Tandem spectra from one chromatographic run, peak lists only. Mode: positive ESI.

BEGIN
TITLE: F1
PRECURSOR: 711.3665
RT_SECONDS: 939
99.0857 [5]
109.1059 [8]
110.1069 [6]
127.1100 [6]
135.1136 [12]
207.0634 [33]
208.0721 [8]
229.0827 [5]
245.0873 [5]
249.1190 [5]
273.1141 [12]
291.1269 [16]
292.1198 [6]
305.1511 [6]
311.1557 [20]
327.1541 [7]
329.1749 [100]
330.1748 [20]
345.1711 [7]
347.1931 [39]
348.1943 [11]
381.1091 [7]
675.3750 [11]
675.4443 [7]
676.3766 [9]
693.3546 [13]
694.3813 [7]
695.3787 [7]
END

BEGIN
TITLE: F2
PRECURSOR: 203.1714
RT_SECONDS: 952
67.0537 [23]
69.0698 [17]
77.0371 [6]
79.0533 [21]
81.0712 [24]
91.0552 [43]
92.0546 [8]
93.0688 [25]
95.0850 [29]
103.0536 [7]
105.0710 [100]
106.0739 [6]
107.0871 [16]
109.1008 [20]
119.0862 [57]
121.1018 [18]
123.1181 [7]
131.0837 [8]
133.1011 [21]
134.1092 [6]
135.1142 [6]
145.1046 [7]
146.1046 [8]
147.1162 [59]
148.1193 [9]
159.1177 [5]
160.1273 [11]
161.1326 [19]
END

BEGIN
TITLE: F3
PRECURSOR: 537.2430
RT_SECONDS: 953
69.0664 [6]
81.0697 [5]
111.1136 [9]
189.0577 [29]
190.0632 [12]
191.0753 [6]
205.1311 [6]
207.0670 [100]
208.0783 [8]
285.0770 [6]
END

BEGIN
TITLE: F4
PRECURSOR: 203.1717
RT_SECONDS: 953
67.0545 [18]
69.0695 [10]
79.0541 [17]
81.0700 [27]
91.0544 [40]
93.0686 [24]
95.0860 [24]
105.0706 [100]
106.0742 [13]
107.0856 [19]
109.1042 [17]
117.0712 [6]
119.0872 [46]
120.0908 [5]
121.1011 [11]
131.0859 [7]
132.0961 [4]
133.1019 [33]
134.1048 [4]
135.1174 [5]
145.1032 [10]
146.1054 [5]
147.1173 [56]
148.1206 [6]
160.1231 [4]
161.1319 [11]
173.1297 [4]
175.1470 [5]
END

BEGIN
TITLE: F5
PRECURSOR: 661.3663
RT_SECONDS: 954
111.1163 [6]
189.0525 [10]
189.1690 [6]
204.0820 [4]
207.0643 [100]
208.0665 [15]
219.0704 [10]
221.0824 [27]
222.0763 [5]
225.1471 [5]
230.0875 [5]
235.0915 [6]
243.1243 [5]
247.1004 [10]
273.1024 [8]
275.1276 [11]
290.1402 [4]
313.1798 [16]
314.1838 [9]
315.1940 [7]
327.1366 [5]
331.1909 [83]
332.2012 [26]
377.3217 [4]
519.3036 [4]
END

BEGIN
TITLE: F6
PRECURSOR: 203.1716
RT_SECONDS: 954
67.0540 [13]
69.0693 [10]
77.0394 [5]
79.0543 [21]
81.0702 [24]
91.0550 [35]
93.0706 [18]
95.0859 [21]
105.0704 [100]
106.0744 [9]
107.0857 [13]
109.1018 [19]
117.0691 [9]
119.0865 [54]
120.0897 [6]
121.1010 [13]
123.1164 [6]
131.0862 [7]
133.1014 [39]
134.1071 [6]
135.1156 [6]
145.1030 [12]
147.1170 [57]
148.1225 [8]
159.1177 [7]
160.1228 [5]
161.1311 [18]
175.1489 [5]
END

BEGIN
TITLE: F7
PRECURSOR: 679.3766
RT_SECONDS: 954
69.0694 [8]
109.1012 [13]
111.1169 [25]
189.0563 [14]
203.0733 [8]
207.0668 [100]
208.0675 [13]
219.0685 [9]
221.0791 [26]
229.0794 [10]
231.0983 [7]
237.0723 [20]
247.1192 [7]
249.1258 [9]
257.1116 [12]
289.1451 [8]
295.1693 [7]
295.2173 [8]
313.1801 [53]
314.1907 [15]
315.1962 [7]
329.1741 [13]
331.1947 [72]
332.1960 [15]
347.1884 [12]
349.1989 [41]
350.2140 [14]
661.3828 [9]
END

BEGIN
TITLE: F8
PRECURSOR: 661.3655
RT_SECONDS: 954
69.0685 [7]
71.0862 [5]
83.0960 [7]
109.0971 [7]
123.1178 [5]
189.0535 [9]
190.0479 [5]
192.0709 [5]
201.0453 [5]
207.0664 [100]
208.0686 [15]
217.0901 [7]
219.0586 [9]
219.0923 [10]
221.0844 [29]
222.1088 [6]
229.0926 [6]
233.0914 [7]
235.1017 [6]
247.0960 [17]
257.1764 [5]
263.1263 [6]
271.1252 [8]
275.1317 [9]
313.1878 [28]
331.1919 [97]
332.1916 [26]
661.3718 [12]
END

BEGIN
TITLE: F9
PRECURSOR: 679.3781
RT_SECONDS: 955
69.0713 [6]
109.1038 [6]
111.1185 [13]
189.0522 [9]
191.0699 [10]
203.0773 [10]
207.0655 [100]
208.0666 [13]
219.0676 [6]
221.0806 [23]
229.0889 [8]
235.0635 [5]
235.0923 [11]
237.0758 [25]
243.1051 [5]
247.0972 [6]
249.1127 [17]
257.1270 [6]
273.1496 [6]
313.1806 [31]
314.1792 [5]
329.1712 [20]
331.1923 [80]
332.1978 [21]
347.1885 [9]
349.2007 [64]
350.2006 [14]
661.3771 [11]
END

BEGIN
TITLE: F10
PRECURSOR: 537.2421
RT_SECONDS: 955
69.0718 [5]
109.1046 [3]
111.1128 [3]
171.0947 [3]
189.0545 [45]
190.0588 [5]
191.0650 [2]
207.0681 [100]
208.0700 [10]
221.1908 [3]
247.1178 [3]
271.1401 [3]
286.1500 [3]
END

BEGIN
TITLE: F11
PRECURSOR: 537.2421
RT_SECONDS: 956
98.0644 [3]
109.1014 [3]
187.0666 [3]
189.0544 [38]
190.0610 [6]
207.0653 [100]
208.0720 [11]
215.0999 [3]
221.0790 [3]
313.1788 [4]
338.1555 [3]
461.3263 [3]
END

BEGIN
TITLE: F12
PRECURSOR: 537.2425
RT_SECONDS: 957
69.0696 [12]
189.0547 [65]
190.0510 [5]
207.0653 [100]
208.0678 [14]
209.0866 [6]
END

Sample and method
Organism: Eremophila subteretifolia
Mass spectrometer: micrOTOF-Q II
Phylogenetic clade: h14
Material: leaf extract
Setting: southwestern temperate
Dataset: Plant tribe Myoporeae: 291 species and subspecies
